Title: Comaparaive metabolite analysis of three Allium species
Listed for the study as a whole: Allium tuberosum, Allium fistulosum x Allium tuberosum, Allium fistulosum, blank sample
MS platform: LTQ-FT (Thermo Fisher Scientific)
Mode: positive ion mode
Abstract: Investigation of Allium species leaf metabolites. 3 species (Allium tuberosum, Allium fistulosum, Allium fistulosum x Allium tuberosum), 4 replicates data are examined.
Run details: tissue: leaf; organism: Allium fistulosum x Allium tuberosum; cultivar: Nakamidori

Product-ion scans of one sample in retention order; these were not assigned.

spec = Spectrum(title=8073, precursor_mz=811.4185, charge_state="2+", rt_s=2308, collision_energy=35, peakList=[(665.731, 49), (666.549, 88), (680.107, 460), (681.057, 77), (722.429, 95), (723.135, 65), (727.697, 36), (736.583, 1000), (737.487, 166), (788.096, 172), (788.973, 52), (793.178, 48), (801.743, 65), (1065.523, 69), (1066.593, 38), (1164.555, 157), (1165.609, 99), (1221.589, 64)])

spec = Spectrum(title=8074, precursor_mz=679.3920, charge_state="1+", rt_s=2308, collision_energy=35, peakList=[(396.141, 215), (413.891, 140), (415.149, 270), (442.985, 1000), (444.143, 390), (461.138, 221), (483.128, 180), (500.082, 340), (531.189, 185), (532.169, 185), (549.163, 145), (582.409, 147), (588.634, 355), (604.901, 250), (627.234, 327), (632.916, 475), (661.243, 444), (662.030, 477)])

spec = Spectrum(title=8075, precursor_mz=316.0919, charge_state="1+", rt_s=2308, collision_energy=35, peakList=[(173.099, 114), (200.176, 98), (249.013, 158), (260.090, 103), (260.975, 959), (269.162, 291), (273.192, 380), (274.212, 271), (275.054, 246), (279.002, 226), (280.108, 404), (287.120, 163), (288.116, 211), (292.991, 102), (294.744, 138), (297.291, 542), (298.212, 1000), (300.025, 177)])

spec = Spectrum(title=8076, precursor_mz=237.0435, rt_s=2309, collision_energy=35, peakList=[(86.056, 1000), (87.100, 609), (166.077, 255), (167.072, 33)])

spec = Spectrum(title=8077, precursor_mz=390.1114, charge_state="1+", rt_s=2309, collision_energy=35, peakList=[(165.184, 127), (216.140, 66), (261.217, 103), (262.946, 90), (265.059, 175), (298.076, 74), (308.051, 802), (315.271, 83), (322.114, 209), (326.399, 133), (333.105, 85), (344.198, 325), (346.394, 120), (354.357, 224), (358.772, 253), (372.272, 1000), (380.713, 152), (381.916, 84)])

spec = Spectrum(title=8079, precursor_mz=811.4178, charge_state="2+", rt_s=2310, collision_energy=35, peakList=[(666.101, 112), (680.127, 473), (681.037, 68), (722.673, 127), (736.574, 1000), (737.418, 150), (788.120, 154), (789.035, 59), (793.172, 66), (794.097, 35), (802.035, 48), (1065.461, 78), (1066.454, 43), (1164.510, 140), (1165.558, 92), (1166.608, 34), (1221.554, 61), (1222.454, 40)])

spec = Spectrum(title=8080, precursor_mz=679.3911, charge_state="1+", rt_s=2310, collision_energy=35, peakList=[(427.987, 313), (441.832, 504), (442.994, 1000), (444.071, 926), (524.554, 282), (531.395, 386), (533.428, 339), (549.581, 254), (566.378, 621), (574.124, 479), (580.343, 223), (587.248, 224), (604.358, 216), (633.112, 583), (633.874, 239), (661.316, 965), (662.996, 467), (665.940, 225)])

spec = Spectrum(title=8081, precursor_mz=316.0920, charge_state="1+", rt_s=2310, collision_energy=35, peakList=[(132.923, 155), (218.189, 113), (219.152, 144), (219.905, 124), (261.033, 1000), (270.259, 156), (273.113, 353), (273.854, 163), (275.133, 141), (278.963, 203), (281.047, 121), (283.080, 105), (284.329, 139), (287.983, 251), (288.870, 232), (295.320, 366), (301.150, 244), (307.345, 251)])

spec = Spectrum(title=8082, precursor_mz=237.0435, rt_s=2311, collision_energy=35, peakList=[(86.090, 1000), (87.110, 576), (166.110, 214)])

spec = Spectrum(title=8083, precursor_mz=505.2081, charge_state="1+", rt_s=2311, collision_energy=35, peakList=[(178.092, 35), (193.139, 57), (206.240, 33), (221.109, 1000), (247.212, 37), (253.093, 563), (305.100, 82), (336.905, 33), (361.270, 35), (401.127, 42), (423.712, 51), (441.272, 522), (445.389, 36), (473.098, 276), (486.865, 198), (488.935, 171), (490.017, 47), (490.924, 53)])

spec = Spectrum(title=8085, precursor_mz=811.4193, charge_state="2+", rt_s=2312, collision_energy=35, peakList=[(666.032, 216), (680.140, 780), (681.094, 114), (722.635, 176), (727.770, 72), (736.352, 731), (737.007, 1000), (788.164, 238), (789.221, 54), (793.272, 82), (802.109, 111), (994.491, 77), (1065.571, 115), (1066.493, 57), (1164.530, 226), (1165.536, 140), (1221.590, 117), (1222.616, 64)])

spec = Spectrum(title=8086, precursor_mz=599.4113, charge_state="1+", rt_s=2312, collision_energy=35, peakList=[(207.151, 34), (209.167, 33), (221.157, 138), (233.195, 50), (237.151, 30), (281.154, 70), (299.210, 48), (359.377, 31), (364.188, 52), (377.179, 38), (391.372, 35), (415.320, 44), (441.428, 51), (493.398, 42), (507.304, 1000), (563.490, 58), (581.382, 289)])
